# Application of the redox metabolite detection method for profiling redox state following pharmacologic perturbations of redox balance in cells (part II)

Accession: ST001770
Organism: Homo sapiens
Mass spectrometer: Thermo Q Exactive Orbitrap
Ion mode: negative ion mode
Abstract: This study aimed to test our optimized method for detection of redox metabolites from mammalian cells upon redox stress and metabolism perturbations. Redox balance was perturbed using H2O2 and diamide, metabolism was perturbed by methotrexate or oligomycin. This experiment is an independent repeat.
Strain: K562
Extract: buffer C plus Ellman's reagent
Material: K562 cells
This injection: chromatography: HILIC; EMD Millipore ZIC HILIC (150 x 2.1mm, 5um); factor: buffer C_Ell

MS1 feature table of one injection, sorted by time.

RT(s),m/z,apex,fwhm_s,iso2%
538,239.140,6.0e4,11,-
538,635.041,5.9e4,8,-
540,359.120,9.5e5,11,1
540,149.046,4.5e5,24,-
540,229.977,3.8e5,11,-
540,265.057,3.7e5,12,-
540,275.054,2.8e5,10,-
540,421.227,2.7e5,12,-
540,72.017,2.4e5,24,-
540,353.073,2.2e5,18,-
540,383.986,2.2e5,11,-
540,380.073,2.2e5,28,-
540,277.033,2.2e5,10,-
540,435.079,2.2e5,15,-
540,170.997,2.0e5,19,-
540,78.959,1.9e5,11,-
540,339.201,1.9e5,12,-
540,306.986,1.9e5,14,-
540,245.030,1.7e5,11,-
540,88.012,1.5e5,21,-
540,297.153,1.4e5,5,-
540,143.976,1.4e5,15,-
540,181.992,1.2e5,19,-
540,120.038,1.2e5,13,-
540,246.020,1.1e5,9,-
540,254.078,1.1e5,13,-
540,97.030,1.1e5,19,-
540,293.052,1.1e5,9,-
540,257.982,1.0e5,26,-
540,393.084,1.0e5,16,-
540,158.127,9.5e4,9,-
540,118.015,9.4e4,13,-
540,329.997,9.2e4,10,-
540,317.025,9.2e4,9,-
540,169.099,8.9e4,11,-
540,250.047,8.0e4,6,-
540,607.939,7.9e4,11,-
540,141.019,7.9e4,9,-
540,185.987,7.9e4,11,-
540,241.218,7.9e4,28,-
